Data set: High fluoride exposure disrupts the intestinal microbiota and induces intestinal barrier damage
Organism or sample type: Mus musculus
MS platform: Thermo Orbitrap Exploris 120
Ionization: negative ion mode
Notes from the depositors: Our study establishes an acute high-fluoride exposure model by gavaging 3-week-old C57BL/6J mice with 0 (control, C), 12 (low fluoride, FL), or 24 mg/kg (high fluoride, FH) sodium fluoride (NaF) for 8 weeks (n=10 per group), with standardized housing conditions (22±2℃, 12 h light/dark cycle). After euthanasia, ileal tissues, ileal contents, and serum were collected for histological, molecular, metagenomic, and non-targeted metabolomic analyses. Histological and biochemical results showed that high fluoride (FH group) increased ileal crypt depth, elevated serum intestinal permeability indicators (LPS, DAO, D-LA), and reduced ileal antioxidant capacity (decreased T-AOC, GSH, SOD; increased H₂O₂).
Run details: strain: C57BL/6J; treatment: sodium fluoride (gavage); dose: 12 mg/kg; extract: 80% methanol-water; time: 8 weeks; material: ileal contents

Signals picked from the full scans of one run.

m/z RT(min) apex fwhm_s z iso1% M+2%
718.6114 7.28 9.3e5 4 1 48 45
585.5279 7.28 5.9e5 3 - - -
527.3171 7.28 5.6e5 4 1 36 63
266.1507 7.28 4.9e5 4 - - -
623.5001 7.28 3.7e5 5 - - -
230.0526 7.29 1.1e6 4 - - -
248.9600 7.29 7.4e5 5 - - -
195.9972 7.29 4.4e5 17 - - -
144.0412 7.29 4.0e5 4 - - -
498.4154 7.29 4.0e5 2 - - -
594.4652 7.29 3.6e5 3 - - -
710.6289 7.29 3.5e5 4 - - -
479.2773 7.29 1.8e6 3 1 29 12
728.6395 7.29 1.6e6 3 1 34 17
574.4970 7.29 1.2e6 3 1 45 34
596.4816 7.29 9.8e5 4 1 49 -
467.3131 7.29 9.0e5 4 - - -
661.4674 7.29 7.6e5 4 - - -
792.5921 7.29 6.2e5 3 1 59 -
714.5065 7.29 6.0e5 7 - - -
726.6245 7.29 6.0e5 3 1 48 -
600.5157 7.29 5.9e5 3 - - -
328.9030 7.29 5.8e5 7 - - -
690.5782 7.29 5.5e5 4 1 45 30
598.5009 7.29 5.4e5 4 - - -
232.9310 7.29 5.4e5 6 - - -
589.4732 7.29 5.0e5 3 - - -
513.3248 7.29 4.5e5 3 - - -
293.1753 7.29 4.5e5 3 - - -
684.6131 7.29 4.2e5 3 - - -
665.5206 7.29 3.9e5 3 - - -
369.3365 7.29 3.9e5 4 - - -
441.2516 7.29 3.8e5 4 - - -
534.2943 7.29 3.3e5 9 - - -
451.3783 7.30 2.2e6 3 1 33 -
476.2773 7.30 2.1e6 4 1 28 -
113.9260 7.30 2.0e6 6 - - -
99.9256 7.30 1.8e6 6 - - -
165.0190 7.30 1.6e6 4 - - -
584.5246 7.30 1.6e6 3 - - -
616.4610 7.30 1.4e6 3 1 40 -
890.6917 7.30 1.2e6 5 1 56 -
133.9233 7.30 1.2e6 6 - - -
128.9282 7.30 1.2e6 6 - - -
187.0469 7.30 1.2e6 3 - - -
635.4152 7.30 1.1e6 3 1 53 -
865.5007 7.30 1.0e6 5 1 52 20
700.6061 7.30 9.6e5 3 1 43 -
481.3521 7.30 9.3e5 3 1 41 -
419.3284 7.30 7.6e5 4 - - -
837.5144 7.30 7.6e5 4 1 56 -
608.5239 7.30 7.1e5 2 1 35 -
662.4727 7.30 6.5e5 4 1 28 -
714.6231 7.30 6.3e5 3 1 46 -
311.2011 7.30 6.1e5 1 - - -
888.6760 7.30 5.7e5 3 1 46 -
454.3320 7.30 5.1e5 2 - - -
860.6434 7.30 4.9e5 4 1 66 -
817.5017 7.30 4.8e5 4 - - -
439.3783 7.30 4.5e5 3 1 35 -
625.5208 7.30 4.3e5 3 1 48 -
474.2850 7.30 4.2e5 5 - - -
488.3863 7.30 4.0e5 3 1 52 -
752.5612 7.30 3.8e5 3 - - -
327.2901 7.30 3.6e5 2 - - -
590.4911 7.30 3.5e5 3 - - -
862.6582 7.30 3.4e5 4 1 70 -
396.8902 7.30 3.4e5 6 - - -
521.4929 7.30 1.5e6 5 1 41 -
442.1654 7.30 1.4e6 4 - - -
507.2721 7.30 6.5e5 6 - - -
738.5048 7.30 5.9e5 9 - - -
497.2884 7.30 5.8e5 5 - - -
610.5404 7.30 5.8e5 2 1 37 -
84.9385 7.30 4.9e5 6 - - -
411.3834 7.30 4.3e5 4 - - -
490.3563 7.30 3.7e5 3 - - -
452.2772 7.31 1.8e6 6 1 20 -
574.4516 7.31 1.5e6 3 1 26 -
588.4660 7.31 1.2e6 3 - - -
606.5107 7.31 1.1e6 4 1 44 -
215.0324 7.31 8.8e5 4 - - -
479.3188 7.31 8.4e5 3 - - -
187.9414 7.31 8.2e5 5 - - -
194.9054 7.31 7.8e5 3 - - -
602.4452 7.31 7.8e5 3 1 42 -
637.4304 7.31 6.2e5 4 1 58 -
255.2325 7.31 5.8e5 5 - - -
595.3970 7.31 5.3e5 4 1 33 -
409.3675 7.31 4.7e5 3 - - -
602.4824 7.31 4.7e5 3 - - -
604.4934 7.31 4.0e5 2 - - -
764.5496 7.31 3.7e5 6 - - -
229.9367 7.31 3.5e5 5 - - -
180.9727 7.31 3.3e5 7 - - -
418.0706 7.31 5.9e5 3 - - -
130.9288 7.31 5.3e5 6 - - -
468.3032 7.31 4.9e5 6 - - -
657.4575 7.31 4.1e5 4 - - -
687.5554 7.31 4.1e5 4 - - -
716.5939 7.31 3.4e5 4 - - -
678.4391 7.32 4.8e5 5 - - -
623.4520 7.32 4.7e5 5 1 57 -
374.1311 7.32 1.7e6 4 1 27 37
416.0734 7.32 4.7e5 4 - - -
443.1677 7.32 3.9e5 4 - - -
494.3608 7.32 3.9e5 10 1 40 -
594.3946 7.32 1.2e6 4 - - -
83.9311 7.32 3.6e5 5 - - -
597.3918 7.33 1.3e6 4 1 43 39
100.9392 7.33 5.2e5 3 - - -
609.4270 7.33 5.2e5 4 - - -
833.5166 7.33 3.7e5 6 - - -
144.9311 7.34 6.1e5 3 - - -
216.8534 7.35 1.7e6 3 - - -
257.8559 7.35 5.9e5 4 1 23 -
217.8534 7.36 4.4e5 4 - - -
100.9299 7.36 5.8e5 3 - - -
403.1626 7.37 7.9e5 3 1 15 37
260.9158 7.37 9.7e5 4 - - -
262.9112 7.37 4.5e5 3 - - -
737.4966 7.37 4.1e5 4 - - -
292.8535 7.38 4.8e5 3 - - -
410.8412 7.38 8.4e5 3 1 10 32
275.9404 7.38 3.4e5 4 - - -
408.8461 7.39 1.1e6 3 - - -
440.7819 7.39 6.9e5 5 - - -
136.8944 7.39 4.0e5 3 - - -
332.8258 7.39 1.2e6 3 1 7 44
330.8300 7.39 1.1e6 3 - - -
551.0934 7.39 1.1e6 3 1 27 75
642.7081 7.39 7.6e5 2 - - -
296.8692 7.39 6.8e5 3 - - -
298.8644 7.39 6.0e5 3 - - -
442.7791 7.39 5.6e5 3 1 22 34
701.0194 7.39 5.5e5 2 1 33 55
558.7723 7.39 5.5e5 2 1 20 52
130.9393 7.39 5.0e5 2 - - -
556.7767 7.39 5.0e5 3 - - -
699.0236 7.39 4.7e5 2 1 27 -
102.9334 7.39 2.8e6 3 - - -
638.7152 7.39 2.0e6 2 1 19 71
148.9387 7.39 1.5e6 3 - - -
494.7778 7.39 1.3e6 2 1 14 33
104.9288 7.39 1.3e6 3 - - -
90.9334 7.39 7.9e5 3 - - -
150.9341 7.39 5.7e5 3 - - -
196.9216 7.39 5.7e5 3 - - -
150.9161 7.39 4.1e5 3 - - -
482.7525 7.39 3.7e5 3 - - -
636.7194 7.40 1.4e6 2 1 14 -
514.7132 7.40 5.3e5 3 - - -
786.6456 7.40 4.8e5 2 - - -
610.7204 7.40 4.3e5 2 - - -
370.7751 7.40 4.1e5 3 - - -
312.8645 7.40 4.0e5 2 - - -
478.7600 7.40 4.0e5 3 - - -
788.6417 7.40 3.7e5 2 - - -
626.2240 7.40 2.2e6 3 1 28 39
366.7836 7.40 1.5e6 3 1 15 69
337.8615 7.40 1.0e6 2 - - -
470.8166 7.40 9.5e5 1 - - -
472.8122 7.40 6.9e5 1 - - -
189.9312 7.40 6.1e5 2 - - -
516.7094 7.40 6.0e5 3 - - -
480.7563 7.40 5.9e5 2 - - -
339.8582 7.40 4.7e5 3 - - -
728.1482 7.40 4.7e5 2 1 33 62
485.7918 7.40 3.9e5 2 - - -
92.9288 7.40 3.4e5 3 - - -
322.8862 7.41 1.8e6 2 - - -
351.8664 7.41 7.5e5 4 1 16 36
324.8816 7.41 7.2e5 1 - - -
220.8486 7.41 6.7e5 7 - - -
323.8720 7.41 6.3e5 3 - - -
357.8487 7.41 4.0e5 3 - - -
618.7470 7.41 3.5e5 1 - - -
174.9558 7.41 2.0e6 2 - - -
218.8531 7.41 1.8e6 8 - - -
486.7885 7.41 1.5e6 2 1 24 -
384.1600 7.41 1.4e6 2 1 28 -
362.8744 7.41 1.3e6 5 1 28 8
320.8857 7.41 5.2e5 3 - - -
189.8506 7.41 4.7e5 6 - - -
246.8859 7.41 4.7e5 6 - - -
796.5334 7.41 3.8e5 4 - - -
634.7187 7.41 3.7e5 2 1 34 -
174.8635 7.42 1.5e6 6 - - -
571.2882 7.42 1.0e6 5 - - -
176.8589 7.42 6.1e5 6 - - -
599.3196 7.42 5.6e5 5 1 29 -
328.8293 7.42 3.5e5 3 - - -
810.5486 7.42 3.3e5 5 1 52 -
174.9257 7.42 5.0e5 4 1 19 -
538.3144 7.42 3.8e5 4 - - -
129.9361 7.43 3.0e6 4 - - -
484.7887 7.43 6.5e5 3 - - -
696.1654 7.43 4.6e5 10 1 33 58
85.9464 7.43 3.7e5 4 - - -
130.9363 7.43 3.6e5 4 - - -
438.7835 7.43 1.3e6 4 1 22 -
478.2929 7.43 9.0e5 5 - - -
511.3042 7.43 7.0e5 12 - - -
349.8662 7.43 5.1e5 4 - - -
624.2234 7.44 2.4e6 5 - - -
364.7830 7.44 6.5e5 4 - - -
403.7857 7.44 3.4e5 6 - - -
515.2869 7.45 1.1e6 10 1 20 -
512.2681 7.45 9.6e5 7 1 26 -
121.9993 7.45 1.6e6 32 - - -
149.9942 7.46 5.9e5 36 - - -
358.8401 7.46 3.9e5 7 - - -
494.7886 7.46 9.1e5 8 - - -
464.7085 7.46 4.8e5 5 - - -
625.2261 7.47 8.9e5 5 - - -
436.7833 7.47 5.2e5 8 - - -
91.0035 7.47 3.0e6 7 - - -
246.8634 7.47 1.7e6 6 - - -
288.8582 7.47 1.2e6 6 1 10 -
161.9133 7.47 5.6e5 3 - - -
279.6138 7.47 4.2e5 10 - - -
320.7738 7.47 3.5e5 4 1 30 -
101.9335 7.48 2.7e6 5 - - -
346.5787 7.48 2.5e6 3 2 33 -
136.8914 7.48 1.3e6 5 - - -
257.8559 7.48 1.2e6 6 - - -
244.8482 7.48 1.1e6 3 - - -
462.7080 7.48 8.8e5 4 1 33 -
466.7938 7.48 8.6e5 8 - - -
198.8640 7.48 6.4e5 2 - - -
414.7081 7.48 5.7e5 3 - - -
135.8945 7.48 4.9e5 4 - - -
197.8563 7.48 3.7e5 4 - - -
261.8505 7.48 3.0e6 6 - - -
217.8536 7.48 2.8e6 3 - - -
416.7029 7.48 2.7e6 2 1 37 22
234.8194 7.48 2.6e6 2 - - -
314.7832 7.48 1.7e6 3 1 19 -
214.8589 7.48 1.4e6 3 - - -
299.7757 7.48 8.8e5 2 - - -
236.8166 7.48 8.3e5 3 - - -
434.7134 7.48 8.1e5 4 1 31 36
488.6331 7.48 6.7e5 2 1 43 35
227.9000 7.48 5.9e5 3 - - -
256.8458 7.48 5.8e5 3 - - -
433.7053 7.48 5.7e5 3 - - -
341.7177 7.48 5.6e5 2 - - -
317.6401 7.48 5.4e5 10 - - -
287.7753 7.48 5.4e5 2 1 28 -
219.8324 7.48 4.9e5 3 - - -
262.8504 7.48 4.6e5 5 - - -
390.7781 7.48 4.2e5 2 1 26 -
202.8570 7.48 3.7e5 2 - - -
343.7148 7.48 3.4e5 2 - - -
588.5582 7.48 3.4e5 2 - - -
280.8244 7.48 1.2e6 5 1 18 36
306.7491 7.48 8.1e5 3 1 24 46
253.7934 7.48 7.5e5 3 - - -
297.7327 7.48 6.4e5 1 - - -
235.8273 7.48 6.0e5 3 - - -
255.7905 7.48 5.3e5 3 - - -
235.8197 7.48 5.1e5 3 - - -
748.0849 7.48 4.9e5 6 1 46 -
361.7751 7.48 3.9e5 3 - - -
295.7357 7.48 3.6e5 2 - - -
197.8076 7.49 1.9e6 2 - - -
199.8046 7.49 8.6e5 2 - - -
153.8683 7.49 6.2e5 5 - - -
261.7746 7.49 5.4e5 2 - - -
225.7982 7.49 3.7e5 3 - - -
241.7930 7.49 3.6e5 3 - - -
259.8552 7.49 3.6e5 6 - - -
263.7716 7.49 3.5e5 2 - - -
163.8970 7.49 2.1e6 7 - - -
195.8105 7.49 1.4e6 2 - - -
119.9073 7.49 1.3e6 8 - - -
165.8941 7.49 7.4e5 8 - - -
155.8653 7.49 4.1e5 5 - - -
121.9043 7.50 4.7e5 7 - - -
236.8344 7.50 3.9e5 6 - - -
288.1128 7.50 3.5e5 5 - - -
407.7802 7.51 7.1e5 8 1 30 -
362.7827 7.51 6.1e5 8 - - -
289.6163 7.51 4.3e5 9 - - -
305.1241 7.51 9.1e5 11 2 28 -
286.6033 7.51 7.0e5 8 - - -
315.6241 7.51 3.4e5 5 - - -
102.9485 7.52 8.9e5 15 - - -
287.6112 7.52 8.7e5 4 - - -
215.0016 7.53 9.9e5 4 2 21 -
656.7136 7.53 6.2e5 8 - - -
369.5808 7.53 4.0e5 5 2 32 -
188.9327 7.53 6.4e5 15 - - -
482.7884 7.53 6.3e5 8 1 30 -
334.8627 7.53 5.3e5 8 - - -
694.1650 7.54 1.8e6 7 1 32 -
199.9963 7.54 1.7e6 4 2 19 -
434.0213 7.54 7.2e5 3 1 16 -
592.2249 7.54 4.9e5 5 1 35 -
693.1562 7.54 4.8e5 4 - - -
304.6138 7.54 4.0e5 4 2 20 -
208.9913 7.54 9.7e5 4 2 20 -
416.9947 7.54 8.8e5 4 1 18 -
639.2982 7.54 5.4e5 4 - - -
213.9756 7.55 4.1e5 3 - - -
438.9766 7.55 3.7e5 4 1 20 -
616.2225 7.55 3.6e5 6 1 40 -
326.8293 7.55 6.9e5 13 - - -
308.8640 7.55 5.0e5 10 - - -
462.0525 7.56 9.3e5 3 - - -
511.7915 7.56 8.2e5 8 1 27 -
453.7855 7.56 5.2e5 16 - - -
348.8583 7.56 4.1e5 8 - - -
554.7180 7.56 3.3e5 8 - - -
136.9095 7.58 3.9e5 16 - - -
75.0086 7.59 1.0e6 13 - - -
180.8993 7.59 8.9e5 17 - - -
206.9723 7.60 6.4e5 14 - - -
132.8676 7.62 6.7e5 8 - - -
134.8649 7.62 4.8e5 8 - - -
187.8608 7.63 4.5e5 9 - - -
75.0086 7.64 1.0e6 3 - - -
75.0086 7.68 1.0e6 3 - - -
75.0086 7.72 1.1e6 2 - - -
89.0242 7.76 2.4e6 19 - - -
75.0086 7.79 1.1e6 1 - - -
89.0242 7.79 2.7e6 3 - - -
75.0086 7.84 1.1e6 3 - - -
75.0086 7.86 1.1e6 3 - - -
87.0086 7.91 1.1e6 24 - - -
75.0086 7.95 1.1e6 2 - - -
89.0242 7.96 3.0e6 7 - - -
87.0086 7.98 1.1e6 4 - - -
